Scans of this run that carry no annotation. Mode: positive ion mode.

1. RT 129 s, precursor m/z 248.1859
strong (>30%): 86.097 99.044 127.857 149.071 175.087 224.927
medium (5-30%): 50.996 53.920 75.902

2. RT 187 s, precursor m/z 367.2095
strong (>30%): 367.210
medium (5-30%): 60.039 72.081 84.081 91.897 99.044 101.047 123.042 123.081 130.035 139.076 170.901 190.830 322.869 337.014

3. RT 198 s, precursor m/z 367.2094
strong (>30%): 367.210
medium (5-30%): 83.085 86.097 123.042 132.102 209.081 223.108 227.107 300.898 349.200
weak (<5%): 58.076 58.967

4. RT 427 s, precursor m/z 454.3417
strong (>30%): 454.341
medium (5-30%): 53.000 83.086 88.929 121.102 130.930 143.068 151.984 154.006 172.050 251.229 251.878 305.281 312.172 353.810 365.917 389.989 434.122

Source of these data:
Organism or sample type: Mus musculus
Acquired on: Q Exactive
Preparation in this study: Feces (50 mg) homogenized in PBS, extracted with 70% methanol overnight at 4 C, supernatant dried under nitrogen; analysed by LC-MS/MS on a Q Exactive.
Material: feces
Data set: Mono-Colonized GF Reporter Mice
